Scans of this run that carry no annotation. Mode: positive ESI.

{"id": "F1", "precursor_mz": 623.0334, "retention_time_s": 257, "msms": {"540.0051": 999, "623.0313": 834, "477.9901": 352, "558.0153": 292, "475.9941": 238, "393.9695": 205, "455.9854": 179, "541.0099": 141, "413.9776": 137, "415.9725": 120, "331.9558": 105, "351.9580": 82, "289.9426": 53, "333.9485": 46, "353.9570": 44, "395.9661": 41}}

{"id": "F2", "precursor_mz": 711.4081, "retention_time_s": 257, "msms": {"344.1829": 999, "227.1040": 248, "583.3298": 198, "345.1839": 158, "496.3105": 136, "199.1065": 119, "397.2456": 87, "245.1122": 82, "230.1170": 75, "497.3158": 56, "472.2403": 52, "455.2482": 46, "209.0933": 42}}

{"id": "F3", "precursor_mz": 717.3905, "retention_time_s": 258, "msms": {"245.1132": 999, "508.2774": 393, "583.3220": 288, "409.2076": 232, "607.3440": 195, "509.2805": 114, "246.1164": 100, "480.2830": 92, "584.3267": 88, "381.2110": 69, "455.2648": 57, "410.2084": 52, "682.3946": 44, "310.1386": 43}}

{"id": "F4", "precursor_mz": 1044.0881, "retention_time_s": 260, "msms": {"245.1130": 999, "827.4288": 400, "246.1162": 236, "828.4286": 174, "373.1711": 159, "583.3239": 72, "926.5113": 47, "829.4383": 44, "355.1565": 43, "927.5099": 40}}

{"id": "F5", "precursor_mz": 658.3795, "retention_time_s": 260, "msms": {"245.1127": 999, "583.3254": 234, "246.1144": 165, "344.1845": 130, "342.1802": 91, "584.3329": 89, "211.1398": 68, "227.1020": 64, "472.2882": 60, "183.1524": 57, "341.1849": 57, "229.1559": 55, "244.1317": 54, "340.2129": 47, "247.1301": 41}}

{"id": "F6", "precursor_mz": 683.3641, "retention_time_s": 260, "msms": {"230.1143": 999, "360.1934": 107, "245.1252": 101, "355.1867": 85, "213.0899": 82, "226.1215": 75, "199.1039": 71, "130.0617": 66, "583.3203": 62, "344.1819": 60, "622.0383": 59, "178.0292": 58, "332.1568": 56, "211.1473": 55, "183.1488": 54, "214.1008": 54, "185.1641": 53, "342.2044": 52}}

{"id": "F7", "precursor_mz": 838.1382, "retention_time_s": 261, "msms": {"245.1133": 999, "583.3210": 211, "653.3573": 140, "246.1148": 105, "827.4308": 77, "638.3536": 75, "635.3489": 74, "584.3277": 62, "654.3661": 57, "230.1220": 51}}

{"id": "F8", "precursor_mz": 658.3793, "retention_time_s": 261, "msms": {"245.1132": 999, "344.1802": 666, "583.3284": 282, "183.1516": 187, "227.1037": 171, "296.1978": 161, "345.1900": 157, "455.2673": 147, "342.1819": 133, "197.1281": 118, "199.1092": 118, "395.2679": 116, "246.1135": 108, "361.1949": 103, "229.1183": 102, "211.1438": 97, "169.1308": 93, "584.3208": 91}}

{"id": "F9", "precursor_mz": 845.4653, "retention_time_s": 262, "msms": {"245.1116": 999, "653.3650": 235, "246.1132": 171, "229.1527": 124, "583.3269": 112, "360.1891": 105, "453.2409": 100, "230.1149": 89, "344.1794": 89, "828.4327": 84, "635.3469": 79, "120.0610": 75, "455.2700": 73, "827.4232": 70, "843.3950": 70, "373.1650": 55, "683.2662": 55, "729.9608": 55}}

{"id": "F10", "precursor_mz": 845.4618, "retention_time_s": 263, "msms": {"245.1110": 999, "653.3671": 156, "230.1169": 146, "340.1639": 99, "373.1715": 86, "345.1873": 77, "455.2582": 68, "584.3397": 65, "841.8306": 60, "197.1254": 57, "583.3141": 54, "750.5676": 53, "785.8338": 53, "246.1072": 52, "331.1536": 52, "584.3023": 49, "213.1066": 48, "209.0967": 44}}

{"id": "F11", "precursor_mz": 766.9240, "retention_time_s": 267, "msms": {"344.1805": 999, "508.2758": 770, "607.3465": 610, "583.3237": 515, "409.2072": 333, "608.3494": 258, "584.3223": 200, "227.1017": 191, "509.2838": 175, "480.2822": 146, "381.2151": 115, "345.1849": 113, "410.2048": 105, "481.2844": 71, "310.1385": 66, "682.3973": 60, "585.3266": 59, "472.2856": 47}}

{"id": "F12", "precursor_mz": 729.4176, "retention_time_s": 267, "msms": {"344.1820": 999, "200.1387": 515, "228.1390": 478, "583.3242": 458, "345.1833": 283, "227.1037": 189, "455.2690": 172, "584.3371": 137, "342.1876": 124, "326.1756": 118, "86.0955": 111, "229.1573": 97, "199.1108": 79, "245.1098": 74, "472.2817": 74, "201.1482": 69, "346.1818": 69, "229.1393": 66}}

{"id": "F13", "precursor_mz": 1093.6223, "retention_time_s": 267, "msms": {"344.1807": 999, "926.4950": 455, "345.1810": 283, "927.4988": 270, "472.2307": 186, "346.1825": 112, "473.2467": 110, "928.5116": 106, "866.4781": 95, "1025.5824": 90, "202.0157": 78, "1093.6113": 71, "227.0985": 64, "805.3758": 63, "838.5703": 61, "764.4260": 59, "495.1259": 55, "585.3198": 53}}

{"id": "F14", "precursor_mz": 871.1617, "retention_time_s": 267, "msms": {"344.1806": 999, "583.3201": 530, "653.3585": 333, "654.3652": 190, "245.1139": 188, "345.1844": 155, "584.3401": 146, "453.2383": 106, "199.1082": 102, "636.3409": 93, "472.2527": 84, "298.1688": 82, "244.1221": 76, "871.1635": 73, "342.1895": 68, "308.1388": 66, "718.3444": 66, "230.1180": 62}}

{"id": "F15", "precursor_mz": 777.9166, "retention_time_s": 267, "msms": {"508.2772": 999, "344.1814": 702, "607.3464": 459, "509.2811": 453, "608.3577": 349, "227.1041": 220, "583.3327": 164, "629.3275": 162, "409.2107": 150, "381.2049": 147, "346.1879": 128, "360.1949": 115, "246.1129": 109, "510.2751": 108, "411.2055": 102, "630.3204": 98, "345.1828": 89, "344.1412": 88}}

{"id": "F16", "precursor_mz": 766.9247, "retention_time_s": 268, "msms": {"344.1813": 999, "508.2775": 728, "607.3463": 452, "583.3228": 383, "409.2108": 280, "509.2799": 214, "584.3270": 187, "345.1837": 133, "608.3500": 125, "227.1039": 116, "381.2133": 97, "585.3260": 88, "510.2792": 84, "310.1447": 77, "480.2780": 71, "199.1066": 68, "455.2635": 61, "296.1972": 53}}

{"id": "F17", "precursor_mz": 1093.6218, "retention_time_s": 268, "msms": {"344.1824": 999, "926.5004": 531, "927.4949": 231, "472.2350": 137, "345.1802": 132, "928.5012": 122, "1093.6216": 121, "929.5169": 108, "227.1037": 58, "871.9373": 52, "116.0695": 51, "535.3165": 50, "865.4810": 48, "376.1646": 46, "503.2184": 45, "926.3270": 45, "1091.0264": 44, "585.3539": 43}}

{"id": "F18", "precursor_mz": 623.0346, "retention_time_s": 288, "msms": {"623.0320": 999, "540.0065": 877, "477.9898": 364, "558.0162": 248, "393.9706": 189, "475.9921": 189, "455.9866": 146, "415.9719": 143, "541.0089": 120, "413.9776": 102, "331.9551": 84, "351.9595": 69, "289.9427": 59, "457.9826": 53, "395.9683": 52, "291.9380": 43, "353.9548": 38, "494.0043": 37}}

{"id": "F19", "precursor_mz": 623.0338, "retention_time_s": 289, "msms": {"540.0054": 999, "623.0299": 967, "477.9890": 360, "558.0151": 312, "475.9925": 175, "393.9706": 172, "455.9864": 166, "415.9720": 153, "413.9776": 144, "541.0098": 103, "331.9527": 92, "289.9431": 63, "353.9576": 60, "457.9850": 58, "351.9592": 55, "395.9667": 45, "478.9903": 44, "352.9457": 42}}

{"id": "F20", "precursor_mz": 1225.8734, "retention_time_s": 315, "msms": {"817.5803": 999, "373.2731": 873, "818.5855": 536, "355.2640": 260, "374.2754": 180, "819.5890": 138, "799.5734": 110, "391.2833": 108, "800.5724": 99, "781.5609": 62, "356.2668": 45}}

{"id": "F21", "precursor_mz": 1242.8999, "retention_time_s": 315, "msms": {"426.3213": 999, "817.5811": 758, "818.5848": 424, "834.6078": 360, "839.5593": 284, "427.3251": 260, "835.6125": 214, "373.2724": 174, "819.5905": 103, "431.2792": 90, "428.3287": 64, "836.6099": 63, "374.2762": 48, "391.2840": 42}}

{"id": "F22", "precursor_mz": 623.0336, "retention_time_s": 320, "msms": {"623.0320": 999, "540.0056": 927, "477.9891": 410, "558.0178": 350, "475.9950": 211, "393.9704": 189, "455.9852": 170, "415.9730": 159, "413.9774": 150, "541.0076": 140, "331.9535": 116, "351.9587": 107, "289.9436": 67, "353.9554": 67, "457.9828": 58, "478.9831": 47, "373.9625": 46, "395.9682": 43}}

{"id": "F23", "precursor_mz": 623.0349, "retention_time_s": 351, "msms": {"540.0066": 999, "623.0338": 899, "477.9883": 383, "558.0174": 327, "475.9949": 201, "393.9706": 187, "455.9886": 173, "415.9706": 166, "413.9786": 130, "331.9534": 80, "541.0060": 78, "478.9926": 63, "351.9600": 55, "292.9218": 52, "457.9813": 49, "353.9565": 47, "290.9276": 45}}

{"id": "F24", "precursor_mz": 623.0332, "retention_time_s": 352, "msms": {"623.0322": 999, "540.0069": 920, "477.9904": 434, "558.0161": 338, "475.9930": 242, "393.9707": 199, "455.9887": 164, "415.9712": 151, "541.0048": 140, "413.9767": 124, "331.9555": 102, "289.9424": 92, "351.9588": 79, "478.9870": 60, "559.0204": 51, "416.9637": 43, "353.9591": 41, "395.9691": 41}}

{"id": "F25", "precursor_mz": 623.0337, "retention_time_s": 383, "msms": {"540.0063": 999, "623.0331": 955, "477.9912": 384, "558.0142": 302, "393.9714": 208, "475.9942": 195, "455.9871": 159, "331.9535": 148, "415.9710": 139, "413.9753": 125, "541.0062": 114, "351.9584": 97, "395.9674": 61, "457.9825": 59, "125.9910": 51, "559.0189": 50, "291.9410": 42, "245.9354": 41}}

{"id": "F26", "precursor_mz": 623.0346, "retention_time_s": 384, "msms": {"623.0311": 999, "540.0059": 944, "477.9903": 384, "558.0154": 289, "393.9704": 227, "475.9934": 202, "455.9875": 174, "413.9769": 149, "415.9720": 120, "541.0073": 109, "331.9591": 75, "333.9500": 71, "353.9551": 62, "351.9553": 58, "289.9445": 56, "457.9817": 50, "329.9603": 45, "269.9375": 39}}

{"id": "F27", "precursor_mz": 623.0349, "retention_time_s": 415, "msms": {"623.0330": 999, "540.0062": 963, "477.9904": 402, "558.0159": 242, "393.9690": 196, "475.9950": 163, "455.9876": 163, "415.9741": 160, "331.9567": 113, "541.0119": 110, "413.9767": 110, "289.9430": 70, "351.9600": 65, "457.9842": 60, "353.9562": 54, "290.9314": 50, "478.9874": 50, "395.9641": 49}}

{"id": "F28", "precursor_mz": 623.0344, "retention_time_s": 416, "msms": {"623.0338": 999, "540.0050": 981, "477.9892": 372, "558.0159": 311, "475.9948": 244, "393.9698": 169, "455.9877": 165, "415.9728": 132, "413.9736": 129, "331.9500": 108, "541.0064": 99, "289.9419": 66, "351.9598": 57, "373.9675": 51, "353.9538": 49, "416.9737": 47, "457.9789": 46, "287.9467": 43}}

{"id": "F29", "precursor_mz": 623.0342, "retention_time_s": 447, "msms": {"540.0065": 999, "623.0340": 959, "477.9883": 400, "558.0172": 360, "475.9912": 228, "393.9714": 220, "455.9863": 157, "413.9816": 133, "415.9683": 129, "541.0078": 97, "331.9546": 88, "351.9575": 86, "395.9686": 62, "289.9376": 59, "333.9514": 59, "290.9336": 57, "125.9924": 52, "373.9663": 49}}

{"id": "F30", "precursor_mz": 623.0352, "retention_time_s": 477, "msms": {"540.0061": 999, "623.0304": 871, "477.9900": 443, "558.0158": 382, "393.9694": 254, "455.9873": 220, "475.9926": 212, "415.9756": 171, "413.9783": 147, "541.0057": 119, "331.9523": 93, "351.9630": 89, "289.9404": 75, "353.9532": 67, "269.9413": 59, "559.0167": 52, "457.9835": 50}}

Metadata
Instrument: maXis
Treatment: Cholic acid
Time: 1 h
Setting: bioreactor
Title: Bile Acid Bioreactor Samples
Tags: Bile Acids
